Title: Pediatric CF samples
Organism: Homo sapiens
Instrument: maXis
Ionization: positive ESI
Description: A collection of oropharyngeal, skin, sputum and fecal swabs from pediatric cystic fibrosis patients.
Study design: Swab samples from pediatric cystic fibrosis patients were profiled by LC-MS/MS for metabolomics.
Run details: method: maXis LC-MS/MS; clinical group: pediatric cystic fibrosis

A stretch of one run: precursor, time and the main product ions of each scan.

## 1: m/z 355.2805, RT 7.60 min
Peak m/z   Rel. Int.
86.0141    8
121.0357   13
135.0585   8
137.1330   10
144.0741   11
147.0559   9
157.0956   11
173.0690   12
174.0797   9
217.0899   20
225.0954   9
319.2155   12
353.2570   11
355.2803   100

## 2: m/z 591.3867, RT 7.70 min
Peak m/z   Rel. Int.
111.0745   1
134.9793   2
177.1104   3
289.1712   1
319.1337   2
349.1840   1
385.1703   2
411.3505   2
411.3822   2
429.3636   2
475.1668   2
547.3494   4
589.3922   26
591.3864   100

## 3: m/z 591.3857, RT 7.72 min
Peak m/z   Rel. Int.
89.0597    1
131.0852   1
135.1154   2
153.1182   1
291.2254   1
318.6991   1
410.3259   1
413.3542   1
531.3757   3
547.3474   3
588.4006   1
588.4395   1
589.3916   38
591.3850   100

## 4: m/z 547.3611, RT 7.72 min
Peak m/z   Rel. Int.
96.0936    4
114.0674   3
147.0815   4
149.0575   4
195.0691   4
199.0465   3
251.0783   4
329.2032   4
409.2944   3
447.2831   5
503.3225   8
529.3883   5
545.3614   37
547.3582   100

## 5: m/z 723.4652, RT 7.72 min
Peak m/z   Rel. Int.
133.0830   1
177.1169   1
184.0709   2
247.1039   1
264.1451   1
290.1653   1
385.1820   1
664.4822   1
679.4450   2
687.4315   1
720.4393   1
720.4919   1
721.5003   16
723.4649   100

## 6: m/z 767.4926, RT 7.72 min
Peak m/z   Rel. Int.
95.0742    5
184.0739   12
223.1284   4
356.2792   6
400.1646   4
454.2684   4
469.2484   5
522.1907   4
552.2318   4
595.3223   5
707.4949   5
723.4418   6
765.5275   34
767.4935   100

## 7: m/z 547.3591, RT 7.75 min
Peak m/z   Rel. Int.
122.0588   3
201.1607   3
231.1116   4
245.0752   3
251.0813   3
337.1018   4
358.9221   3
459.2992   3
487.3640   13
488.3645   5
503.3221   5
529.3629   5
545.3671   72
547.3605   100

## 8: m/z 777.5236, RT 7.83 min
Peak m/z   Rel. Int.
355.2799   99
356.2837   21
357.2865   2
389.1710   4
445.2306   100
446.2334   24
447.2361   4

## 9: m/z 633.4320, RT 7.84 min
Peak m/z   Rel. Int.
133.0870   3
143.0331   2
303.2095   2
310.7160   2
325.1965   2
325.6982   2
327.1997   3
337.1064   4
338.1048   3
355.2826   2
406.2346   2
437.3225   2
631.4125   14
633.4316   100

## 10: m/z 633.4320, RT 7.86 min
Peak m/z   Rel. Int.
133.0872   4
145.0867   3
149.0625   5
232.1451   3
325.2022   4
337.1084   9
338.1045   3
355.2833   4
397.3821   3
445.2296   3
491.3089   3
591.3809   3
631.4197   12
633.4370   100

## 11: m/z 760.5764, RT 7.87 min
Peak m/z   Rel. Int.
89.0603    7
117.0891   6
133.0879   10
177.1093   10
184.0729   80
317.6707   6
355.2802   7
389.1671   5
399.3063   5
445.2324   100
446.2346   30
447.2441   6
547.3286   9
760.5684   15

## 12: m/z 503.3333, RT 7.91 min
Peak m/z   Rel. Int.
105.0357   6
157.1202   5
177.1646   5
181.0863   4
212.1057   5
275.1919   5
301.2043   5
443.3307   16
444.3275   7
485.3373   9
500.3695   7
501.3381   95
501.3745   100
503.3354   94

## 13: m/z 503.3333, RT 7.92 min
Peak m/z   Rel. Int.
207.1143   3
233.0681   5
251.0809   3
309.1623   4
415.2838   4
442.3070   3
443.3307   5
444.3361   4
459.2984   5
485.3338   8
501.2502   3
501.3374   61
501.3723   100
503.3339   60

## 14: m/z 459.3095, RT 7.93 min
Peak m/z   Rel. Int.
92.0513    6
95.0912    4
133.0989   12
149.1272   5
275.1192   5
287.2001   5
327.2207   5
399.3027   5
400.3051   5
441.3164   12
456.3482   5
457.3102   75
457.3475   100
459.3131   24

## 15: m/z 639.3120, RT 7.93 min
Peak m/z   Rel. Int.
133.0905   8
227.1295   4
255.2316   4
263.1805   4
325.1965   83
326.2039   28
337.1036   100
338.1067   25
591.3563   4
611.3532   4
635.4156   5
636.4150   34
637.3481   5
637.4203   10

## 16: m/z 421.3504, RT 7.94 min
Peak m/z   Rel. Int.
89.0582    8
106.9899   5
133.0863   6
134.9819   18
151.1122   3
152.9938   90
153.9967   3
162.9770   42
171.0070   5
180.9885   100
181.9884   3
199.0036   4
244.1017   2
287.2049   2

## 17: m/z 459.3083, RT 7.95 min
Peak m/z   Rel. Int.
95.0513    7
108.0256   6
109.1019   7
145.1036   5
149.1289   7
187.1358   5
213.1090   6
258.1844   5
399.3153   7
441.3093   14
456.3430   6
457.3134   51
457.3478   100
457.4200   5

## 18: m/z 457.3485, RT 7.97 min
Peak m/z   Rel. Int.
105.0323   3
107.0861   4
175.1131   4
189.1615   4
229.1550   7
231.0754   3
247.1678   6
355.2785   3
377.2854   3
397.2900   3
399.3006   7
441.3202   4
455.3317   4
457.3473   100

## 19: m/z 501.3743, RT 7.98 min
Peak m/z   Rel. Int.
105.0309   4
148.1174   3
153.0921   3
177.1646   2
192.1390   2
231.1079   3
243.1199   2
246.9845   2
309.1619   6
315.6915   3
390.2567   2
499.1632   4
499.3746   9
501.3712   100

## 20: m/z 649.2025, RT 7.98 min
Peak m/z   Rel. Int.
77.0409    2
105.0329   4
149.0595   22
150.0627   2
337.1028   26
338.1057   3
355.2803   9
365.1342   6
407.2136   2
527.1676   8
528.1824   3
647.4136   9
647.4578   7
649.2042   100

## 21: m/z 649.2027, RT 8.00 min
Peak m/z   Rel. Int.
105.0341   4
133.0854   2
149.0599   14
163.0780   3
184.0706   3
311.2494   2
337.1042   20
338.1010   2
355.2823   6
365.1366   3
527.1691   4
647.4120   10
647.4581   3
649.2032   100

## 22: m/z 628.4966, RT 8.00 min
Peak m/z   Rel. Int.
105.0338   25
133.0843   94
149.0592   48
177.1096   43
221.1405   25
261.1110   67
262.1096   32
325.2006   100
337.1054   96
338.1124   24
409.1211   83
410.1243   21
413.3733   19
507.1961   22

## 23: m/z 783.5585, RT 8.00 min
Peak m/z   Rel. Int.
133.0876   3
184.0723   25
228.1393   3
282.1520   3
337.0989   3
355.2803   100
356.2853   36
357.2822   9
451.2658   48
452.2712   7
497.2755   4
600.4905   3
781.5085   6
781.6152   4

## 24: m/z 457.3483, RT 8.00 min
Peak m/z   Rel. Int.
89.0604    4
109.1000   5
119.0864   8
139.0736   5
179.0659   4
187.1450   4
207.1706   13
215.1473   7
229.1586   13
233.1502   5
311.2599   5
441.3144   6
455.3498   7
457.3458   100

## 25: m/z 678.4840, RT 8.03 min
Peak m/z   Rel. Int.
170.0831   5
184.0742   6
335.2157   5
337.1008   32
338.1085   8
355.2765   9
365.1352   60
366.1364   14
369.2606   5
473.3588   6
552.0665   5
631.3751   7
676.4650   10
678.4833   100

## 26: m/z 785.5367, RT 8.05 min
Peak m/z   Rel. Int.
117.0851   4
184.0722   58
185.0418   4
267.1375   4
311.2551   8
355.2821   12
356.2771   6
413.2876   4
445.2166   6
497.2677   100
498.2713   23
499.2715   5
616.4268   4
782.5070   4

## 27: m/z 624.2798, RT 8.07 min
Peak m/z   Rel. Int.
105.0329   19
133.0860   19
163.0745   100
164.0780   18
197.2238   5
311.2599   13
325.1965   17
337.1036   64
338.1057   10
355.2814   6
411.3591   10
429.3759   7
621.4460   7
622.4479   5

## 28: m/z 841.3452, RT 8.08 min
Peak m/z   Rel. Int.
125.0952   5
187.0963   5
261.2623   4
268.1321   4
273.9613   4
293.2142   4
365.1355   8
437.1783   5
466.1501   4
497.2735   13
498.2739   5
576.7561   4
839.5056   5
841.3420   100

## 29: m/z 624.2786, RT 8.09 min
Peak m/z   Rel. Int.
105.0339   15
106.0360   4
133.0845   4
149.0578   5
163.0740   100
164.0799   15
221.1162   7
311.2574   9
337.1079   27
338.1080   5
409.1264   4
429.3766   7
621.4302   5
622.0237   6

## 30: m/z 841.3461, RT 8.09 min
Peak m/z   Rel. Int.
153.0868   3
184.0697   6
197.0834   5
240.0900   3
337.1007   3
361.2694   3
369.2918   4
455.1859   5
497.2668   6
499.3652   3
599.9176   3
838.5300   3
839.5635   7
841.3439   100

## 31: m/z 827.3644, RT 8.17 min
Peak m/z   Rel. Int.
123.0431   13
184.0728   24
197.0844   11
197.1259   8
234.0757   7
337.1046   7
355.2787   29
431.2473   7
455.1874   28
559.0255   7
648.8417   6
823.5820   12
824.5533   12
827.3680   100

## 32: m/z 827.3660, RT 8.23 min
Peak m/z   Rel. Int.
184.0696   15
232.9054   6
265.1767   5
267.1208   6
277.2179   6
283.1671   6
395.1740   13
455.1849   21
461.9713   5
473.2819   6
483.2240   24
484.2218   12
649.4443   6
827.3652   100

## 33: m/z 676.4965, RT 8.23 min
Peak m/z   Rel. Int.
133.0826   15
177.1131   17
233.0791   7
333.2816   9
337.1045   36
365.1331   100
366.1355   9
631.3829   8
659.4610   8
673.5244   10
674.4110   25
674.4655   9
674.9099   10
676.4936   29

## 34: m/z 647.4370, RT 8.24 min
Peak m/z   Rel. Int.
117.0904   6
133.0865   13
177.1099   14
273.2376   7
337.1034   100
338.1112   9
495.3896   8
571.3647   9
593.4022   7
639.4283   10
641.9029   11
644.4427   6
645.3849   12
645.4448   13

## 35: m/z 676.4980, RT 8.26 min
Peak m/z   Rel. Int.
117.0900   6
133.0831   15
149.0594   8
164.9207   7
221.1552   7
227.1260   6
289.2545   14
333.2740   8
337.1045   60
343.2365   7
365.1332   100
366.1365   13
674.4157   19
674.9072   12

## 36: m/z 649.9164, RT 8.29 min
Peak m/z   Rel. Int.
249.1538   4
258.0811   5
337.1045   100
338.1067   17
339.1114   4
365.1354   4
375.1885   4
430.2356   3
565.2618   4
638.9191   4
639.4369   5
641.9126   5
647.3776   6
647.4586   7

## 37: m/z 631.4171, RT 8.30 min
Peak m/z   Rel. Int.
124.0778   9
133.0867   13
145.1083   8
147.0814   11
147.1240   8
149.0568   9
199.0250   10
289.2510   12
333.2786   14
367.1116   9
411.3644   11
456.1725   8
603.4167   9
631.4135   100

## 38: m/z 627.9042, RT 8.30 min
Peak m/z   Rel. Int.
85.1004    14
89.0610    19
133.0869   31
177.1109   53
221.1361   17
325.1957   62
337.0961   19
411.1400   15
411.3602   100
415.2488   16
611.4639   28
613.4036   19
619.3886   34
620.4112   13

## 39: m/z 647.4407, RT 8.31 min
Peak m/z   Rel. Int.
124.9975   8
133.0821   7
177.1132   11
301.0995   9
337.1053   100
353.2234   8
433.1784   9
611.3455   8
631.4204   7
638.9106   9
641.3994   9
645.3878   12
645.4449   10
645.4884   10

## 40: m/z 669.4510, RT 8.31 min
Peak m/z   Rel. Int.
99.1168    18
133.0876   55
141.1684   22
177.1112   44
195.0990   21
325.1974   45
365.1373   100
459.2763   31
547.3283   18
593.3255   21
655.4907   39
663.4141   25
667.4218   19
667.4637   25

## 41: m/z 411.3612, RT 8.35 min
Peak m/z   Rel. Int.
91.0538    32
95.0853    32
107.0842   30
121.0981   50
155.0677   31
155.1054   32
169.1064   46
197.1348   28
217.1925   29
254.1900   32
293.1726   37
330.2019   41
331.1911   37
411.3564   100

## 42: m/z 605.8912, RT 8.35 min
Peak m/z   Rel. Int.
117.0894   46
133.0855   57
141.1606   39
233.1746   46
263.1621   37
349.2563   26
365.1350   59
395.3624   30
411.3662   100
413.3741   26
477.2074   32
597.3778   31
597.8720   65
603.4120   43

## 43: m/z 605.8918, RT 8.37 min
Peak m/z   Rel. Int.
124.9978   44
133.0842   32
177.1141   34
178.1136   36
263.1628   54
337.0983   73
365.1368   100
411.3577   56
412.3725   55
477.2043   42
597.3700   42
597.8793   51
603.3700   34
603.4456   71

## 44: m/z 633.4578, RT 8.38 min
Peak m/z   Rel. Int.
165.0892   17
177.1071   19
201.0296   14
287.1398   14
323.0864   15
357.2539   18
445.3053   17
489.3487   16
613.4085   28
630.3822   32
630.8749   54
631.4189   62
631.4836   14
633.4633   100

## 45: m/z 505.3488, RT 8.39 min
Peak m/z   Rel. Int.
107.0846   3
157.0197   3
171.0154   3
187.1470   3
199.0910   3
231.1842   3
245.1588   3
263.1938   4
337.1589   3
377.1907   4
502.3351   3
502.3851   6
503.3484   3
505.3471   100

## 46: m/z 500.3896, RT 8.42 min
Peak m/z   Rel. Int.
89.0605    24
133.0877   26
165.0889   28
183.1428   17
245.1370   24
258.1515   18
289.2416   18
385.1396   39
441.2058   96
442.2114   36
497.2719   100
497.3494   42
498.2740   62
498.3800   20

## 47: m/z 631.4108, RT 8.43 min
Peak m/z   Rel. Int.
133.0830   7
290.0797   7
309.1664   6
323.0851   12
337.1026   9
395.3559   6
411.1379   8
427.2982   7
499.1829   8
533.3736   8
543.2127   6
628.4020   10
629.3973   28
631.4185   100

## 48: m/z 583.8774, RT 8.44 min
Peak m/z   Rel. Int.
133.0874   76
151.0119   37
164.0779   34
177.1124   100
221.1366   39
229.2114   42
323.0903   53
337.1098   32
401.2834   34
411.1384   33
567.4481   48
575.3701   58
581.3090   46
581.4100   36

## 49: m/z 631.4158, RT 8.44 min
Peak m/z   Rel. Int.
89.0635    9
125.0017   9
133.1035   9
177.1150   8
285.2743   7
290.0796   8
337.1079   8
396.3581   11
402.2758   7
413.3770   7
453.3336   7
533.3618   9
629.4000   14
631.4174   100

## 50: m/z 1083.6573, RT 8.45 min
Peak m/z   Rel. Int.
145.1054   8
221.1576   10
272.1421   8
430.8571   8
455.3193   8
615.4184   9
629.2964   8
664.3355   8
846.3885   9
882.5303   8
892.0449   8
926.0816   8
1081.7598  8
1083.6580  100

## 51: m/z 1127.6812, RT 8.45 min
Peak m/z   Rel. Int.
163.1172   12
361.2390   9
374.6747   10
459.9402   9
471.3404   9
503.2993   9
615.4329   17
616.4255   12
640.3258   9
666.9885   10
737.3845   11
761.3582   13
829.6157   9
1127.6858  100

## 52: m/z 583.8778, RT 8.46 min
Peak m/z   Rel. Int.
83.0852    40
125.0012   53
133.0871   77
163.0779   73
169.0273   50
337.1087   100
367.1239   40
379.1563   46
437.2247   48
505.7832   49
506.2858   51
575.3615   38
581.2914   44
582.2963   44

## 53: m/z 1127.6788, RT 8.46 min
Peak m/z   Rel. Int.
227.0790   7
233.0721   8
408.2335   7
453.2473   7
515.4055   8
549.3509   7
554.7415   10
703.4393   7
726.3577   7
735.4082   7
859.6841   7
1123.5264  7
1125.5515  12
1127.6765  100

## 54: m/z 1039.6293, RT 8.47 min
Peak m/z   Rel. Int.
169.1016   8
226.9458   9
427.3289   8
445.9164   9
462.2639   9
533.3752   10
555.3903   7
590.4794   10
621.5528   8
691.5561   9
1035.6666  8
1036.6428  8
1037.6160  8
1039.6263  100

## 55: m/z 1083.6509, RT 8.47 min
Peak m/z   Rel. Int.
139.1194   8
183.1218   8
439.3983   8
609.3127   13
615.4265   7
637.0784   13
641.6633   11
646.3978   12
721.8224   9
727.7123   8
833.3842   12
1078.6639  8
1080.5377  10
1083.6505  100

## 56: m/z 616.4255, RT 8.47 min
Peak m/z   Rel. Int.
133.0874   23
187.1419   12
203.0510   82
206.9630   9
270.1051   9
321.1633   9
323.0814   10
328.1523   9
337.1007   17
367.1376   9
441.3511   9
613.4125   34
614.4160   12
616.4280   100

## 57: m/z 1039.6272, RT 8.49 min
Peak m/z   Rel. Int.
232.1283   8
367.1621   8
419.7327   7
434.2449   8
443.1364   7
521.3226   7
526.3154   8
539.2510   9
572.8656   12
615.4202   8
679.4745   7
766.3065   7
915.4553   7
1039.6338  100

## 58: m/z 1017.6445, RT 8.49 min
Peak m/z   Rel. Int.
185.1949   11
227.1256   13
471.3425   16
559.3721   11
563.3843   11
615.4250   13
731.8227   12
795.5319   12
953.4805   12
996.6740   24
997.6677   15
1013.4838  21
1014.4946  26
1017.6486  100

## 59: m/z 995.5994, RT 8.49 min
Peak m/z   Rel. Int.
177.1116   10
247.2016   6
249.8898   6
283.2603   7
413.3773   6
462.7351   7
523.2906   7
569.9238   7
576.2693   6
609.2930   8
614.2982   7
960.7593   7
991.6163   7
995.5948   100

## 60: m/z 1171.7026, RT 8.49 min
Peak m/z   Rel. Int.
193.1229   8
377.1761   8
457.2481   8
495.3404   11
594.2706   8
597.2954   8
610.7994   8
653.2886   9
664.3768   8
666.5508   8
690.0898   9
696.4470   9
706.4417   9
1171.7043  100

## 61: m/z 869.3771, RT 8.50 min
Peak m/z   Rel. Int.
177.1152   4
184.0743   3
197.0799   10
239.0899   8
267.1221   5
349.1279   3
437.1718   4
455.1796   5
781.3184   3
809.3330   3
854.5503   4
866.5498   4
867.4323   4
869.3763   100

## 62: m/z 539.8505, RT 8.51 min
Peak m/z   Rel. Int.
89.0590    100
133.0871   50
169.0286   77
176.0778   50
185.1890   51
283.1804   51
349.1855   77
365.2743   51
459.2719   49
499.1920   86
501.3633   52
531.3368   58
531.8441   58
537.3231   60

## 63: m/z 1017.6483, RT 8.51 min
Peak m/z   Rel. Int.
124.9914   6
216.9561   8
234.1396   7
274.1854   6
349.2638   6
411.3703   7
503.3275   9
731.0778   7
995.6401   7
996.6711   31
997.6820   13
998.6559   7
1015.6714  7
1017.6473  100

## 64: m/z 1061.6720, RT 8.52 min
Peak m/z   Rel. Int.
271.2552   7
327.1905   8
483.3719   8
551.2666   6
595.2820   8
601.3041   12
615.4100   7
767.1870   7
781.6784   6
1040.6945  15
1041.6946  17
1045.8882  6
1058.7012  6
1061.6693  100

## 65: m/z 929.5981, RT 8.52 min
Peak m/z   Rel. Int.
184.0751   8
186.1919   7
262.1729   6
337.0967   7
343.2184   7
458.9149   10
529.3386   7
559.3777   8
908.6251   8
909.6115   9
927.4470   13
927.4999   7
927.6230   8
929.5923   100

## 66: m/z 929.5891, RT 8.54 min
Peak m/z   Rel. Int.
213.1665   4
273.2439   4
414.7137   5
599.2652   4
601.3114   30
602.3134   13
603.3170   4
908.6180   5
909.6179   8
925.6116   4
927.4634   5
927.5217   6
927.6310   4
929.5889   100

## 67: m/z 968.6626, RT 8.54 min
Peak m/z   Rel. Int.
273.2457   12
293.2081   9
306.8599   8
309.2715   14
522.7924   9
601.3187   15
602.3215   11
617.3642   9
661.4335   9
951.6423   100
952.6377   58
953.6458   8
965.6135   10
966.6340   11

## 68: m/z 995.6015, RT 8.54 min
Peak m/z   Rel. Int.
275.1578   8
320.1962   9
375.1117   6
413.2667   10
413.3255   32
414.3313   16
419.2386   7
499.9194   7
579.3312   18
601.3069   72
602.3122   27
992.6391   7
992.6987   7
995.5965   100

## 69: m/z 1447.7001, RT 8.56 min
Peak m/z   Rel. Int.
579.3268   5
601.3069   100
602.3132   35
603.3133   5
869.3752   40
870.3802   17
871.3828   6

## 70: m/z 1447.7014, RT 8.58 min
Peak m/z   Rel. Int.
579.3286   3
580.3270   2
601.3093   100
602.3132   27
603.3150   5
869.3774   37
870.3784   14
871.3795   5

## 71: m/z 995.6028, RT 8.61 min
Peak m/z   Rel. Int.
157.1165   3
212.1086   4
306.1044   4
319.2184   3
414.3195   5
457.2529   4
473.2345   3
601.3152   45
602.3165   7
627.1932   4
655.0091   5
992.5234   4
992.7189   5
995.6014   100

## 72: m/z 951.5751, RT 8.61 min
Peak m/z   Rel. Int.
99.1129    5
125.1338   6
217.0366   5
280.1954   5
429.4038   6
497.3541   7
601.3124   35
602.3160   15
699.4645   5
917.6382   7
948.5967   9
948.7039   5
949.5038   6
951.5712   100

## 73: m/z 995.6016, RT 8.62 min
Peak m/z   Rel. Int.
123.1152   3
155.1464   4
175.1512   4
263.1662   3
523.7763   3
529.3130   3
533.3419   5
538.4119   3
584.3526   4
587.4420   4
601.3063   24
602.3204   6
603.3062   5
995.6010   100

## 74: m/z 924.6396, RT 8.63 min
Peak m/z   Rel. Int.
141.1637   2
265.1706   2
601.3097   2
907.6052   13
908.6191   7
922.0112   100
923.0134   27

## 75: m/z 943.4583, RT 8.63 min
Peak m/z   Rel. Int.
207.1435   2
281.7994   2
284.2683   3
294.1418   3
315.0993   3
369.2129   3
383.2420   3
481.2854   3
483.3792   8
601.2339   3
601.3110   100
602.3175   34
603.3114   13
876.6191   2

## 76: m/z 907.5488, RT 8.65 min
Peak m/z   Rel. Int.
133.0866   4
197.0821   9
229.2113   5
239.0851   7
255.1866   4
300.9044   4
325.1954   5
410.2173   4
564.6337   5
601.3047   11
602.3199   6
903.5693   4
904.5406   4
907.5488   100

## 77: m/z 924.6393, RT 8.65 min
Peak m/z   Rel. Int.
907.6153   14
908.6143   5
922.0104   100
923.0173   24

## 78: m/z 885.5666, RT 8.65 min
Peak m/z   Rel. Int.
86.0997    4
210.1138   4
222.1445   3
227.1301   4
339.1229   3
401.3112   4
408.7357   4
503.3077   4
566.7878   4
601.2993   5
665.3367   4
865.6067   5
883.5396   4
885.5640   100

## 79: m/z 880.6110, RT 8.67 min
Peak m/z   Rel. Int.
141.1596   11
177.1118   10
184.0705   10
193.1588   9
574.3583   11
591.3423   19
723.4482   14
863.5793   100
864.5842   41
865.5759   20
877.5793   15
878.5554   11
878.5959   10
880.6198   10

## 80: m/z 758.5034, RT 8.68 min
Peak m/z   Rel. Int.
117.0910   5
125.1348   3
161.1359   3
177.1120   6
178.1173   6
184.0730   100
185.0761   8
221.1264   4
283.2641   15
447.3011   4
472.8615   3
628.3407   4
755.4965   4
758.5016   51

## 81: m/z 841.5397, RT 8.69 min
Peak m/z   Rel. Int.
85.1029    9
123.0486   5
141.1634   5
177.1110   8
184.0726   13
235.1254   5
267.1846   7
411.1400   8
471.2646   5
495.3631   5
507.2666   6
601.3119   10
602.3240   7
841.5384   100

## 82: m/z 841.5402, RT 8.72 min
Peak m/z   Rel. Int.
184.0713   15
185.1873   7
445.3178   6
463.4244   5
489.3403   5
490.3351   5
529.3575   7
738.3846   5
782.5503   6
820.5717   6
821.5570   7
838.6172   6
839.4786   6
841.5431   100

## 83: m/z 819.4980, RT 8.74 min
Peak m/z   Rel. Int.
111.0810   6
133.0822   7
135.0850   6
184.0742   29
185.0730   8
221.1190   6
221.1434   7
315.1799   5
367.2401   5
605.3043   6
636.5952   9
817.4244   9
817.6409   7
819.5028   100

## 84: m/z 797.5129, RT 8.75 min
Peak m/z   Rel. Int.
177.1115   7
184.0725   82
237.1285   7
263.1678   6
337.0996   21
395.3608   6
483.3797   8
489.3428   12
551.2811   6
736.4668   7
795.4514   10
795.5195   14
795.5545   12
797.5164   100

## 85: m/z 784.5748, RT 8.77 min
Peak m/z   Rel. Int.
133.0866   19
177.1112   5
184.0728   100
185.0721   7
291.2666   3
309.2766   84
310.2787   22
311.2866   5
337.1134   5
467.2498   3
551.3115   4
767.5518   4
782.5873   5
784.5812   3

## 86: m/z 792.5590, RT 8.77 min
Peak m/z   Rel. Int.
123.0418   12
141.1698   16
184.0727   72
185.0737   11
319.1163   12
337.0984   13
551.3158   57
552.3137   38
635.3808   13
775.5363   55
776.5307   23
789.5280   100
790.4761   13
790.5345   48

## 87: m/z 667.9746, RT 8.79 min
Peak m/z   Rel. Int.
115.0752   27
175.1331   48
186.1212   49
233.1738   53
244.1625   28
283.2564   28
291.2106   24
325.2018   46
389.2578   21
390.2647   20
551.3142   37
563.3753   42
665.4380   100
666.4316   69

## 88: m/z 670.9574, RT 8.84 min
Peak m/z   Rel. Int.
117.0925   17
157.1233   10
175.1326   12
186.1255   12
291.2115   13
292.2177   8
325.2059   16
331.2088   8
366.1394   14
389.2532   18
563.3860   15
659.4626   9
667.4287   11
670.9613   100

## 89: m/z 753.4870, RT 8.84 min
Peak m/z   Rel. Int.
117.0892   6
133.0856   5
158.9707   7
234.1824   5
337.1057   7
337.2471   5
339.2440   7
365.1371   9
367.1142   6
445.3120   5
445.3370   6
507.2595   5
732.5090   7
753.4875   100

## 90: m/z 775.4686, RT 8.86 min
Peak m/z   Rel. Int.
133.0843   5
184.0733   100
185.0742   5
278.2498   4
300.2877   8
365.1336   3
578.5064   6
596.5174   6
772.4622   5
772.6157   5
773.4767   4
773.5449   5
773.6171   7
775.4694   87

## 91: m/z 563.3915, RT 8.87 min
Peak m/z   Rel. Int.
98.9860    15
165.0967   22
166.0886   17
207.0975   21
207.1330   100
208.1321   14
211.0567   23
215.1266   38
235.1225   15
249.1501   31
267.1588   31
560.4250   23
561.3612   17
561.4249   14
